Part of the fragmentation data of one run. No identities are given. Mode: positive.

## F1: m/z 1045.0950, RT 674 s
ms2 = [(1036.5853, 100.0), (1036.0824, 91.5), (344.1823, 88.5), (245.1126, 83.3), (1037.0840, 75.1), (455.2659, 49.7), (227.1034, 45.6), (70.0641, 41.9), (926.4890, 40.9), (199.1089, 33.2), (583.3215, 29.8), (1037.5854, 28.1), (638.3477, 25.4), (345.1830, 22.7), (827.4224, 22.3), (927.4903, 20.9), (211.1442, 20.3), (229.1210, 16.5)]

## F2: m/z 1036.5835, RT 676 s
ms2 = [(1036.5837, 100.0), (344.1814, 60.1), (926.4851, 32.8), (227.1028, 24.2), (583.3231, 20.6), (199.1078, 18.8), (927.4877, 15.0), (70.0643, 12.5), (229.1182, 11.2), (345.1854, 9.3), (455.2653, 8.2), (638.3530, 8.0), (584.3238, 7.4), (865.0013, 6.9), (342.1817, 6.3), (650.3840, 6.1), (247.1286, 6.1), (620.3353, 6.0)]

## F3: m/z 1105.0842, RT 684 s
ms2 = [(1105.0916, 100.0), (344.1812, 39.8), (991.0356, 37.1), (70.0653, 33.7), (990.5444, 19.7), (990.5269, 17.2), (948.4686, 14.2), (342.1769, 14.0), (229.1546, 13.3), (926.4960, 13.0), (583.3153, 12.0), (986.2424, 11.1), (587.8447, 10.8), (744.3143, 10.8), (818.9496, 10.8), (249.1312, 10.3), (932.8914, 10.3), (1056.4142, 10.3)]

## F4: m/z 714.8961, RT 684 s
ms2 = [(70.0644, 100.0), (229.1550, 38.1), (383.2278, 31.9), (72.0799, 26.9), (120.0800, 24.0), (217.1334, 24.0), (245.1298, 20.8), (155.0813, 17.4), (384.2333, 13.6), (616.3322, 13.6), (195.1136, 12.9), (639.3827, 12.6), (413.2533, 11.7), (167.1174, 11.6), (245.1144, 10.4), (501.7549, 10.2), (310.0951, 8.9), (714.9019, 8.4)]

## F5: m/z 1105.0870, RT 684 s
ms2 = [(1105.0902, 100.0), (991.0268, 30.5), (296.1957, 26.9), (344.1826, 25.4), (345.1837, 21.2), (990.5416, 20.2), (86.0970, 18.2), (992.0278, 16.3), (818.9478, 14.8), (926.4831, 14.0), (226.1148, 13.3), (537.3111, 13.3), (201.1221, 11.1), (849.9549, 10.6), (337.1456, 10.3), (455.2691, 10.3), (280.2023, 9.9), (583.3488, 9.9)]

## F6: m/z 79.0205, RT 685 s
ms2 = [(63.9970, 100.0), (79.0208, 35.0), (62.0180, 13.9), (61.0099, 10.1), (48.9731, 9.1), (60.4807, 3.4), (62.9888, 3.1), (46.9950, 2.2), (64.9995, 2.0), (67.9939, 2.0), (65.4785, 1.9), (45.9739, 1.3)]

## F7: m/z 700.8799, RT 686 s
ms2 = [(70.0647, 100.0), (155.0831, 61.6), (229.1547, 57.5), (127.0856, 47.6), (383.2310, 35.8), (183.1486, 25.1), (245.1126, 22.7), (86.0950, 19.5), (211.1433, 18.9), (611.3518, 16.1), (302.1481, 14.2), (274.1608, 12.0), (583.3564, 11.6), (136.0746, 11.4), (217.1310, 10.7), (219.1075, 10.5), (465.2156, 10.5), (628.3250, 10.5)]

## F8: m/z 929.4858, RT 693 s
ms2 = [(70.0643, 100.0), (344.1813, 63.9), (242.1496, 22.1), (199.1070, 20.4), (441.2515, 19.7), (455.2695, 17.4), (466.7577, 17.4), (86.0960, 16.4), (229.1525, 16.4), (84.0436, 14.7), (919.9934, 14.7), (926.4836, 14.4), (286.1708, 13.7), (124.1108, 13.0), (230.1098, 13.0), (722.8532, 13.0), (417.0997, 12.4), (209.0900, 11.7)]

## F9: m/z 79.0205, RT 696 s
ms2 = [(63.9971, 100.0), (79.0206, 35.2), (61.0101, 11.9), (62.0174, 4.1), (46.9944, 3.6), (62.9888, 3.0), (67.9927, 2.5), (60.4800, 1.8), (59.9652, 1.2)]

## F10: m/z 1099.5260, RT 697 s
ms2 = [(70.0648, 100.0), (594.3242, 57.7), (155.0823, 30.8), (595.3278, 27.6), (337.2219, 26.4), (365.2182, 15.5), (230.1156, 14.4), (871.4375, 13.6), (183.1492, 13.3), (213.0856, 12.9), (72.0795, 12.7), (870.4352, 11.0), (169.1324, 10.4), (211.1079, 10.3), (199.0966, 9.1), (518.3030, 8.9), (176.1253, 8.1), (440.2505, 8.0)]

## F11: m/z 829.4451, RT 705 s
ms2 = [(829.4448, 100.0), (70.0643, 64.8), (127.0871, 22.5), (209.0928, 21.3), (215.1356, 18.4), (183.1508, 18.2), (344.1786, 17.0), (678.8743, 16.7), (315.1657, 15.0), (211.1415, 13.8), (738.6135, 12.7), (712.4335, 12.1), (72.0834, 11.8), (254.1528, 11.8), (818.0010, 11.8), (183.1176, 11.5), (686.6655, 11.5), (770.9177, 11.5)]

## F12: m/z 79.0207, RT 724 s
ms2 = [(63.9975, 100.0), (46.9941, 24.2), (62.9895, 13.8), (61.0103, 10.2), (79.0202, 10.0), (48.9734, 7.2), (62.0175, 6.6), (64.9956, 6.1), (45.9865, 5.6), (48.9901, 2.5), (50.9708, 2.5), (65.4772, 2.4), (68.5001, 2.2), (47.9934, 2.0), (63.0065, 1.9), (47.9705, 1.9), (59.9673, 1.6), (45.9739, 1.4)]

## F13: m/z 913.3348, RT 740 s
ms2 = [(468.1678, 100.0), (369.0629, 44.8), (469.1718, 26.1), (343.0833, 12.7), (470.1714, 6.2), (370.0656, 5.6), (371.0612, 2.8), (344.0851, 2.5), (416.1062, 1.5), (100.1133, 1.1), (369.0405, 1.0)]

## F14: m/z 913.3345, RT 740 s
ms2 = [(468.1683, 100.0), (369.0630, 49.5), (469.1711, 22.3), (343.0839, 11.5), (370.0667, 7.9), (470.1672, 6.7), (371.0602, 2.6), (471.1672, 1.2), (359.0488, 1.1)]

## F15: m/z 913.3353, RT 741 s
ms2 = [(468.1684, 100.0), (369.0636, 36.7), (469.1700, 16.8), (343.0836, 12.6), (370.0659, 6.9), (470.1685, 5.3), (344.0872, 3.1), (100.1113, 1.4), (131.0607, 1.2), (70.0643, 1.0)]

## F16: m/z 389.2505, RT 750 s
ms2 = [(389.2502, 100.0), (367.6673, 17.4), (245.1300, 14.4), (85.0681, 14.1), (86.0963, 13.0), (141.0681, 12.2), (203.1520, 11.9), (123.0809, 10.7), (136.9200, 10.0), (100.9216, 9.6), (194.1141, 9.3), (71.0662, 7.0), (149.0236, 7.0), (308.1212, 7.0), (215.9846, 6.3), (322.9083, 5.9), (82.9441, 5.6)]

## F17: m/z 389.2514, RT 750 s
ms2 = [(389.2525, 100.0), (149.0242, 12.0), (76.0384, 8.1), (148.0242, 7.7), (345.1926, 7.0), (72.0791, 6.8), (199.0170, 6.4), (91.0534, 6.0), (231.1106, 6.0), (277.0757, 6.0), (70.0644, 5.2), (146.0710, 5.2), (243.0339, 5.2), (186.9009, 5.0), (229.1608, 5.0), (279.0014, 5.0), (255.1636, 4.8), (80.9464, 4.6)]

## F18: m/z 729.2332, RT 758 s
ms2 = [(499.1429, 100.0), (517.1555, 53.3), (70.9800, 51.7), (223.0426, 34.0), (275.0674, 29.7), (500.1481, 26.7), (225.0598, 19.3), (221.0289, 17.5), (501.1475, 16.3), (56.9644, 15.1), (239.0384, 13.0), (269.0528, 12.3), (224.0142, 12.0), (143.0821, 10.9), (140.0706, 10.4), (242.0578, 10.1), (166.0512, 9.7), (188.1135, 9.7)]

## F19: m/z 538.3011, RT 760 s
ms2 = [(169.0763, 100.0), (395.2308, 21.7), (183.0919, 16.3), (196.0986, 8.8), (170.0815, 8.4), (125.1068, 8.0), (310.1800, 8.0), (239.1528, 7.7), (215.1380, 7.3), (250.1778, 6.8), (397.2344, 6.4), (279.8215, 6.0), (324.1680, 5.9), (144.0821, 5.7), (200.1409, 5.7), (296.1760, 5.7), (86.0976, 5.3), (396.2303, 4.9)]

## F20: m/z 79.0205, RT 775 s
ms2 = [(63.9973, 100.0), (79.0210, 35.7), (46.9941, 15.9), (61.0098, 9.2), (62.0170, 7.3), (62.9896, 4.6), (74.4831, 4.5), (64.9748, 3.9), (47.2222, 1.5)]

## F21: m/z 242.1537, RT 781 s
ms2 = [(242.1543, 100.0), (184.0760, 33.5), (185.0828, 11.0), (168.0816, 6.0), (159.0674, 5.2), (183.0677, 4.2), (156.0821, 3.0), (186.0897, 2.8), (167.0736, 2.6), (154.0644, 2.4), (172.0769, 1.5), (166.0655, 1.4), (198.0919, 1.3), (130.0655, 1.2), (129.0716, 1.1), (170.0606, 1.0), (105.0338, 0.9), (68.0131, 0.9)]

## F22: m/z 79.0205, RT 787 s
ms2 = [(63.9969, 100.0), (79.0204, 54.1), (61.0097, 12.9), (62.0182, 6.1), (62.9882, 4.2), (60.9768, 4.0), (48.9735, 3.8), (46.9944, 2.6), (64.9965, 2.5), (72.9421, 2.5), (65.4794, 2.5), (47.1687, 1.1)]

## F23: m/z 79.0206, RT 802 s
ms2 = [(63.9974, 100.0), (79.0212, 46.6), (61.0104, 10.0), (62.0170, 9.1), (62.9897, 8.7), (64.9741, 8.3), (46.9935, 4.9), (48.9745, 3.6), (69.4853, 3.4), (73.9621, 3.4), (72.9903, 3.2), (63.0135, 3.0), (65.0032, 2.9), (71.9325, 2.7), (45.9849, 2.3), (60.9731, 1.6), (45.5410, 1.2), (64.0515, 1.2)]

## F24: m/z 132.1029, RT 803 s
ms2 = [(86.0961, 100.0), (88.0132, 28.1), (62.9818, 22.4), (99.0067, 15.2), (87.1020, 11.9), (118.9944, 8.9)]

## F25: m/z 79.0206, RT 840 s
ms2 = [(63.9973, 100.0), (46.9944, 27.2), (62.9888, 18.8), (48.9731, 11.3), (79.0201, 7.3), (54.4973, 5.8), (59.9782, 5.8), (62.0175, 5.8), (65.9928, 5.3), (64.9682, 3.5), (45.9722, 3.4), (64.9951, 2.4), (48.9889, 2.0), (65.9634, 1.8), (48.9821, 1.7), (45.9587, 1.4)]

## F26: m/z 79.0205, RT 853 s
ms2 = [(63.9969, 100.0), (79.0210, 55.1), (61.0104, 14.5), (46.9951, 7.8), (62.0178, 7.8), (62.9882, 6.5), (45.9869, 4.3), (49.5245, 2.7), (48.9722, 1.8), (64.9672, 1.1)]

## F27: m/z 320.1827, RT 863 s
ms2 = [(320.1815, 100.0), (57.0511, 12.3), (120.0292, 11.9), (113.0579, 10.9), (181.0728, 10.2), (197.1283, 9.6), (147.1160, 8.2), (134.9419, 7.8), (136.0747, 6.8), (82.9440, 6.5), (108.0578, 5.5), (296.3032, 5.5)]

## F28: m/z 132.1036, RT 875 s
ms2 = [(86.0957, 100.0), (69.0710, 23.9), (56.9661, 17.2), (90.9033, 14.1), (77.0038, 12.8), (71.0722, 11.5), (116.0487, 11.1), (56.0491, 8.8), (88.0115, 8.8), (88.1101, 8.8)]

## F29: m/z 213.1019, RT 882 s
ms2 = [(213.1042, 100.0), (169.0749, 72.1), (170.0840, 47.6), (198.0807, 28.6), (211.0457, 20.7), (125.0634, 19.3), (199.0810, 19.0), (141.0536, 15.5), (144.0826, 13.5), (104.0066, 12.8), (185.1094, 12.4), (113.9642, 11.7), (134.0907, 11.7), (118.0664, 10.7), (186.0218, 10.7), (179.0680, 9.7), (210.0378, 9.7), (172.1714, 9.3)]

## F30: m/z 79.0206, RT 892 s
ms2 = [(63.9972, 100.0), (79.0207, 72.5), (62.9892, 17.4), (46.9940, 7.4), (61.0112, 6.8), (77.5048, 3.9), (72.9925, 3.8), (62.0177, 3.2), (48.9747, 2.8), (68.9508, 2.0), (60.9740, 2.0), (64.8943, 1.1)]

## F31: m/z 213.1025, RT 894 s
ms2 = [(213.1042, 100.0), (169.0777, 38.2), (198.0800, 27.9), (85.1028, 11.8), (167.0623, 11.6), (170.0827, 11.4), (155.0584, 7.8), (118.0676, 7.6), (164.9828, 7.4), (171.0887, 6.9), (168.0705, 6.2), (142.0682, 5.8), (98.0634, 5.1), (130.0480, 3.1)]

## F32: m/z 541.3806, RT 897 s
ms2 = [(272.2007, 100.0), (270.1847, 69.8), (159.0677, 39.8), (184.0764, 29.8), (271.1890, 18.2), (185.0831, 17.3), (172.0753, 12.9), (273.2047, 12.0), (168.0799, 5.9), (186.0906, 4.9), (130.0650, 4.3), (183.0690, 2.2), (158.0610, 2.1), (160.0745, 1.9), (198.0912, 1.8), (270.2120, 1.8), (199.0950, 1.8), (173.0815, 1.5)]

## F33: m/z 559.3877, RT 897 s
ms2 = [(272.2014, 100.0), (288.1964, 79.7), (159.0682, 63.7), (172.0769, 23.8), (273.2060, 19.8), (270.1862, 14.1), (185.0839, 13.2), (289.1986, 12.0), (271.1867, 9.8), (184.0753, 9.4), (186.0910, 8.8), (144.0452, 8.1), (202.9976, 5.6), (292.1703, 5.4), (80.9506, 4.4), (274.2098, 4.4), (161.0750, 3.6), (183.0664, 3.5)]

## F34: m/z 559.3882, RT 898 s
ms2 = [(272.2004, 100.0), (288.1955, 47.0), (159.0679, 32.2), (273.2032, 17.7), (289.1989, 14.9), (271.1890, 13.3), (270.1843, 12.0), (172.0754, 9.6), (160.0724, 8.6), (184.0759, 6.4), (185.0797, 5.8), (186.0917, 5.7), (168.0827, 4.9), (144.0452, 3.5), (274.2059, 3.1), (293.1716, 3.1), (234.1141, 2.6), (145.0449, 2.4)]

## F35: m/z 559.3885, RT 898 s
ms2 = [(272.2015, 100.0), (159.0679, 60.5), (288.1964, 45.9), (270.1848, 17.7), (186.0924, 10.8), (172.0760, 10.6), (184.0761, 10.5), (273.2031, 10.2), (160.0704, 8.2), (289.1965, 8.0), (158.0604, 7.9), (185.0811, 6.1), (271.1878, 6.1), (173.0826, 4.4), (144.0464, 3.0), (162.0565, 2.6), (174.0918, 2.4), (200.1068, 2.3)]

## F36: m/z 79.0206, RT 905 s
ms2 = [(63.9972, 100.0), (79.0207, 37.3), (46.9947, 18.1), (65.4788, 17.9), (61.0097, 14.2), (48.9730, 10.6), (47.9676, 10.3), (62.9926, 8.2), (60.9738, 5.0), (47.0265, 3.9), (46.9872, 3.7)]

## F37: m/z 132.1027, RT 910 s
ms2 = [(86.0962, 100.0), (69.0690, 17.0), (62.9282, 9.6), (87.0951, 9.6)]

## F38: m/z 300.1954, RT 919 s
ms2 = [(300.1951, 100.0), (154.0654, 39.6), (184.0766, 32.3), (183.0663, 19.8), (145.0517, 18.7), (159.0670, 16.7), (198.0905, 14.7), (99.0437, 13.6), (167.0746, 11.0), (253.1623, 10.8), (64.9748, 10.5), (180.0823, 10.5), (90.9783, 10.2), (101.0014, 10.2), (186.0919, 9.9), (162.0534, 9.6), (77.0377, 9.4), (130.0660, 9.4)]

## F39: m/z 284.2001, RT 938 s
ms2 = [(284.1996, 100.0), (184.0757, 91.5), (168.0801, 38.0), (159.0689, 27.5), (92.0577, 12.6), (144.0438, 11.6), (57.0697, 11.1), (109.0677, 10.8), (80.9473, 10.6), (187.0890, 10.3), (162.0554, 10.1), (70.0638, 9.3), (101.0059, 8.6), (169.0766, 8.6), (165.0912, 8.3), (225.8941, 8.3), (129.0932, 8.1), (172.0761, 8.1)]

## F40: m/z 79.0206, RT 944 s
ms2 = [(63.9970, 100.0), (79.0204, 55.5), (61.0098, 15.7), (62.9880, 9.5), (48.9756, 4.8), (62.0175, 4.5), (46.9934, 4.2), (45.9868, 3.6), (72.9909, 3.4), (65.9777, 2.6), (64.9754, 2.4)]

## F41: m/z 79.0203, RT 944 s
ms2 = [(63.9972, 100.0), (79.0202, 83.3), (62.9900, 14.7), (62.0177, 10.5), (61.0096, 8.2), (46.9935, 7.4), (69.4852, 5.5), (48.9726, 5.4), (49.9865, 4.7), (63.7010, 2.2)]

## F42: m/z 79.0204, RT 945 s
ms2 = [(63.9973, 100.0), (79.0210, 62.8), (62.9891, 13.2), (46.9935, 11.7), (62.0173, 9.4), (61.0099, 8.7), (60.4794, 5.8), (64.9688, 5.7), (65.4780, 4.8), (69.4845, 4.7), (67.9935, 4.3), (60.9726, 3.0), (55.9329, 2.0), (46.9879, 1.9), (45.4525, 1.5)]

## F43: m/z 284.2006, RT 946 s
ms2 = [(284.2004, 100.0), (183.0679, 50.6), (172.0751, 49.4), (198.0903, 33.9), (184.0703, 28.7), (173.0833, 22.9), (159.0739, 15.8), (198.1286, 15.2), (64.9769, 14.8), (149.0171, 14.2), (199.0917, 13.9), (212.1078, 13.2), (257.0563, 12.9), (130.0706, 11.6), (118.0728, 11.0), (196.0777, 11.0), (95.0441, 10.0), (56.9634, 9.4)]

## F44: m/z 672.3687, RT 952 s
ms2 = [(162.0759, 100.0), (340.2926, 25.9), (339.2890, 23.0), (98.9837, 20.9), (57.0311, 13.4), (136.0636, 10.8), (163.0782, 10.1), (540.2404, 8.2), (128.9545, 7.9), (238.8893, 7.9), (144.0659, 7.4), (307.1351, 7.0), (474.2808, 7.0), (322.1419, 6.2), (585.7955, 6.2), (72.0429, 6.0), (70.0644, 5.8), (85.0478, 5.8)]

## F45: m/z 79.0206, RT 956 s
ms2 = [(63.9971, 100.0), (79.0206, 68.8), (61.0096, 12.2), (65.4782, 6.2), (48.9725, 5.7), (58.9869, 5.3), (62.9897, 4.8), (59.9760, 4.3), (62.0175, 4.0)]

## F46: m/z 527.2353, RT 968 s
ms2 = [(198.9736, 100.0), (527.2325, 86.5), (124.9362, 22.0), (135.0109, 14.3), (136.0613, 9.6), (467.3028, 9.6), (80.9450, 8.8), (357.1480, 8.8), (120.9860, 8.0), (199.2374, 8.0), (219.1149, 7.4), (220.9190, 7.4), (252.9674, 7.4), (117.0537, 6.3), (509.4352, 6.3), (216.9816, 5.8), (247.1664, 5.5), (324.0606, 5.5)]

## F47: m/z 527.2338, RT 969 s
ms2 = [(198.9758, 100.0), (527.2352, 82.8), (124.9383, 31.9), (216.9834, 19.7), (71.0843, 14.3), (55.0538, 13.3), (70.0670, 12.9), (136.0615, 12.5), (131.0626, 12.2), (321.1249, 12.2), (117.0688, 11.8), (448.3349, 11.8), (184.0967, 11.5), (223.9127, 11.1), (525.5239, 10.8), (156.9547, 10.4), (456.6891, 10.4), (220.9163, 10.0)]

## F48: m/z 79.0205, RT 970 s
ms2 = [(63.9970, 100.0), (79.0209, 43.0), (62.0174, 10.5), (72.9894, 4.3), (62.9901, 3.7), (48.9724, 3.6), (64.9696, 3.6), (50.9707, 3.5), (61.0096, 3.1), (76.9968, 3.1), (64.2459, 1.4)]

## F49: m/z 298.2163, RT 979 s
ms2 = [(298.2170, 100.0), (159.0695, 31.1), (184.0767, 20.9), (198.0905, 19.6), (172.0752, 16.7), (183.0692, 14.3), (130.0682, 13.1), (120.0455, 9.0), (74.0948, 8.5), (176.0773, 8.2), (199.0958, 7.1), (156.0806, 5.6), (161.0788, 5.6), (129.0687, 5.1), (68.0119, 4.9), (144.0457, 4.9), (154.0638, 4.6), (282.2791, 4.1)]

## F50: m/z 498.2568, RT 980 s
ms2 = [(498.2543, 100.0), (124.9378, 59.4), (167.9794, 53.9), (176.9936, 19.5), (455.2099, 16.1), (184.0686, 13.6), (90.9765, 11.5), (226.9498, 11.5), (346.9709, 11.5), (193.1183, 9.9), (267.1187, 9.6), (362.9441, 9.6), (72.0801, 9.0), (142.9470, 9.0), (224.9600, 9.0), (457.2316, 8.4), (198.9786, 8.1), (167.0785, 7.7)]

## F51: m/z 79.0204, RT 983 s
ms2 = [(63.9970, 100.0), (79.0208, 56.0), (61.0101, 18.6), (62.0171, 12.3), (46.9945, 7.6), (71.4866, 6.5), (62.9892, 5.1), (60.5108, 4.3), (65.4784, 3.8), (45.9729, 3.6), (48.9732, 3.4), (60.4792, 3.3), (47.0395, 1.5)]

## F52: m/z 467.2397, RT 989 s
ms2 = [(467.2412, 100.0), (80.9475, 15.6), (157.9629, 13.8), (188.9463, 12.9), (70.0654, 12.3), (81.0212, 12.3), (194.1172, 10.7), (184.9865, 8.0), (279.1250, 8.0), (262.0638, 7.4), (449.2285, 7.1), (406.2567, 6.4), (161.1003, 5.8), (132.9898, 5.5), (216.9745, 5.2), (148.9261, 4.9)]

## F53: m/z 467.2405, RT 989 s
ms2 = [(467.2413, 100.0), (137.0015, 17.2), (378.0381, 14.2), (272.9570, 13.9), (325.2756, 13.5), (80.9458, 13.2), (120.0813, 11.8), (177.1145, 10.1), (141.1259, 9.5), (180.1011, 9.5), (449.2440, 8.4), (342.1765, 7.8), (295.2222, 6.1), (251.1636, 4.7)]

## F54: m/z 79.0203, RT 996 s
ms2 = [(63.9972, 100.0), (46.9937, 61.3), (79.0203, 26.5), (46.9739, 13.0), (45.9860, 11.6), (54.4951, 9.0), (68.4975, 8.6), (45.9750, 7.0), (65.9930, 6.6), (62.9605, 5.4), (63.4905, 3.2), (61.4479, 3.0)]

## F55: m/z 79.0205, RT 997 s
ms2 = [(63.9969, 100.0), (79.0203, 56.2), (61.0091, 12.3), (62.0186, 9.7), (46.9928, 8.5), (62.9881, 8.4), (51.4755, 6.0), (68.5002, 5.2), (72.9904, 4.9), (48.9734, 4.8), (49.9742, 3.4), (64.9780, 3.4)]

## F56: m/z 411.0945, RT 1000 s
ms2 = [(411.0952, 100.0), (153.9041, 12.3), (90.9768, 11.6), (136.9796, 11.6), (294.1893, 11.2), (140.9564, 10.9), (229.1611, 9.8), (162.1363, 9.5), (156.9559, 8.8), (112.1148, 6.0), (298.1813, 5.6), (214.0751, 5.3), (180.9141, 4.9)]

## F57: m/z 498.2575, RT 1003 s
ms2 = [(498.2593, 100.0), (437.2051, 60.0), (438.2047, 30.1), (124.9379, 28.1), (167.9804, 15.2), (62.9815, 14.0), (90.9764, 12.3), (176.1426, 11.1), (326.2758, 11.1), (239.2371, 9.9), (177.0942, 9.6), (214.9960, 9.6), (485.2343, 7.9), (185.9932, 7.6), (220.0359, 7.3), (268.9944, 7.3), (470.2390, 7.3), (476.2083, 7.3)]

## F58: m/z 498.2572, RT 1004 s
ms2 = [(498.2578, 100.0), (124.9388, 54.1), (437.2047, 41.7), (438.2040, 25.8), (167.9803, 18.4), (142.9488, 18.1), (97.0280, 13.0), (57.0689, 11.0), (457.1982, 10.8), (62.9804, 9.9), (86.0990, 9.9), (183.0455, 8.8), (55.0167, 8.5), (89.0597, 8.2), (475.2848, 7.9), (348.2155, 7.6), (455.2101, 7.6), (309.1466, 7.4)]

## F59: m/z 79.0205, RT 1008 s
ms2 = [(63.9975, 100.0), (79.0202, 42.7), (61.0098, 22.1), (50.9730, 5.6), (48.9734, 5.1), (62.0173, 4.9), (74.4854, 4.5), (65.4785, 4.3), (47.9651, 4.1), (71.9896, 4.0), (77.0364, 3.9), (46.9942, 3.2), (64.3626, 1.7)]

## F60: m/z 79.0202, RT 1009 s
ms2 = [(63.9976, 100.0), (79.0209, 92.6), (46.9937, 30.7), (61.0102, 20.4), (62.9887, 16.2), (62.0177, 8.4), (65.4790, 8.0), (60.4804, 7.6), (55.9797, 6.5), (64.1723, 3.4)]

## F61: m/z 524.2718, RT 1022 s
ms2 = [(524.2734, 100.0), (124.9373, 26.6), (463.2195, 26.6), (167.9796, 17.0), (219.9733, 8.9), (392.2181, 8.9), (227.1981, 8.1), (62.9816, 7.8), (98.0003, 7.8), (200.0460, 7.3), (136.0639, 7.1), (224.9899, 6.8), (254.1906, 6.8), (464.2220, 6.8), (373.2601, 6.6), (394.1553, 6.6), (161.0948, 6.3), (194.1100, 6.3)]

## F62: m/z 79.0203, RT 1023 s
ms2 = [(63.9970, 100.0), (79.0204, 70.1), (61.0093, 31.7), (62.9888, 23.3), (48.9743, 11.9), (60.9729, 8.1)]

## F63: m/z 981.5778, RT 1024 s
ms2 = [(502.2888, 100.0), (503.2922, 28.1), (459.2468, 19.5), (195.0019, 7.5), (69.0690, 6.0), (120.9675, 5.2), (460.2538, 4.7), (339.2885, 4.5), (135.1172, 3.9), (83.0860, 3.5), (151.1484, 3.5), (457.2016, 3.3), (441.2390, 3.2), (67.0529, 2.3), (484.2805, 2.3), (177.1652, 2.2), (135.0803, 2.1), (81.0705, 2.0)]

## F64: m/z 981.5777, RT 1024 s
ms2 = [(502.2899, 100.0), (503.2918, 26.6), (459.2480, 20.1), (504.2909, 12.7), (339.2888, 10.4), (195.0015, 10.2), (442.2427, 6.5), (441.2383, 5.6), (524.2662, 4.2), (460.2523, 4.1), (83.0850, 3.7), (93.0722, 3.7), (69.0710, 3.3), (120.9658, 3.3), (340.2900, 3.2), (145.9983, 3.1), (62.0594, 2.9), (67.0540, 2.8)]

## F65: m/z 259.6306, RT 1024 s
ms2 = [(136.9317, 100.0), (118.9206, 65.9), (175.0642, 18.5), (102.9269, 9.6), (122.9152, 9.6), (56.9648, 9.2), (119.9233, 6.4), (120.9362, 6.1), (54.9844, 5.3), (83.0605, 4.9), (186.0581, 4.9), (120.9165, 4.8), (107.0476, 4.5), (84.0875, 4.4), (105.0435, 3.5), (146.9265, 3.5), (81.0014, 3.2), (174.9442, 3.2)]

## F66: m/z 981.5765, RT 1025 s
ms2 = [(502.2898, 100.0), (503.2942, 39.0), (459.2468, 12.4), (83.0858, 7.9), (120.9663, 6.6), (195.0019, 5.8), (460.2498, 5.1), (441.2368, 4.0), (339.2867, 3.9), (504.2995, 3.9), (524.2757, 3.9), (192.9560, 2.9), (73.0630, 2.8), (90.9771, 2.7), (480.3166, 2.6), (135.1169, 2.5), (128.0949, 2.3), (161.9631, 2.3)]

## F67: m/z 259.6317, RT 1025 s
ms2 = [(136.9316, 100.0), (118.9212, 97.0), (154.9428, 19.0), (102.9265, 16.8), (146.0600, 16.3), (175.0617, 15.1), (159.0680, 10.6), (56.9624, 7.9), (57.0700, 7.7), (52.0269, 7.4), (174.9440, 7.0), (150.0277, 6.9), (110.9762, 6.5), (153.0227, 6.5), (202.0907, 6.4), (117.0567, 6.2), (161.9631, 6.0), (144.1035, 5.7)]

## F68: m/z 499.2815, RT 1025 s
ms2 = [(136.9311, 100.0), (459.2492, 66.3), (118.9208, 37.2), (441.2363, 31.8), (93.0681, 24.9), (321.2101, 24.1), (192.9565, 21.8), (461.2853, 18.4), (83.0854, 15.7), (479.7472, 15.3), (493.2275, 14.6), (472.2074, 14.2), (210.9685, 13.0), (364.9706, 12.3), (475.2126, 12.3), (156.0842, 11.1), (458.2077, 11.1), (123.0426, 10.7)]

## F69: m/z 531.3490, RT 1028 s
ms2 = [(531.3491, 100.0), (529.3179, 17.4), (102.0689, 12.8), (529.3596, 8.5), (480.2453, 7.8), (246.2185, 7.6), (331.2323, 7.6), (199.1465, 6.7), (197.1217, 6.2), (189.1055, 6.0), (495.2527, 5.3), (363.1584, 5.0), (302.8875, 4.8), (312.8300, 4.1)]

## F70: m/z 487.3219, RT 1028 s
ms2 = [(487.3219, 100.0), (222.9761, 11.1), (174.1051, 5.4), (258.0000, 4.7), (231.0313, 4.4), (353.2466, 3.9), (97.0317, 3.6), (169.1554, 3.5), (409.2430, 3.2), (366.1566, 3.0), (449.1943, 3.0), (456.7322, 2.9), (95.0844, 2.7), (277.1206, 2.7), (320.2413, 2.7)]

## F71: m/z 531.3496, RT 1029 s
ms2 = [(531.3507, 100.0), (529.8173, 21.4), (516.4624, 8.4), (226.9553, 8.2), (338.8885, 8.2), (89.0597, 7.3), (98.9194, 7.1), (229.1537, 6.4), (529.3212, 6.4), (258.1205, 4.8), (308.9085, 3.2)]

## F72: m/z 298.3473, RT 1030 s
ms2 = [(298.3470, 100.0), (184.0738, 14.1), (74.0963, 12.8), (81.0675, 9.1), (143.0672, 8.8), (57.0687, 8.6), (183.0705, 8.1), (159.0689, 5.8), (80.9475, 5.3), (100.0789, 5.3), (247.2394, 5.0), (138.0975, 4.0)]

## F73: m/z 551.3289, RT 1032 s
ms2 = [(551.3239, 100.0), (241.0860, 17.9), (90.9761, 16.6), (71.0848, 13.9), (247.2029, 12.2), (433.3305, 11.8), (73.0266, 9.5), (431.1183, 8.8), (447.2503, 8.1), (288.9212, 7.1), (356.2163, 7.1), (434.8981, 7.1), (247.2228, 6.8), (507.2556, 6.1), (365.1531, 5.7), (171.0608, 5.4)]

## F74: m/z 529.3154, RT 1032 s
ms2 = [(529.3183, 100.0), (71.0852, 20.5), (186.0839, 15.3), (84.0811, 11.8), (187.0869, 11.8), (161.1169, 11.5), (481.0975, 11.5), (435.2220, 11.1), (222.9081, 10.8), (324.1256, 10.4), (287.1472, 10.1), (136.0619, 9.7), (513.9453, 9.7), (133.0856, 8.0), (227.1255, 7.6), (255.2386, 7.6), (223.9037, 7.3), (128.9545, 6.6)]

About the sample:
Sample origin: Pseudomonas aeruginosa
Instrument: timsTOF Pro
Medium: LB medium
Material: bacterial cell pellet
Extract: methanol
Strain: isolate F2224
Method: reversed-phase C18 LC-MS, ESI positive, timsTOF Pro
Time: grown to OD600 about 2
Dataset: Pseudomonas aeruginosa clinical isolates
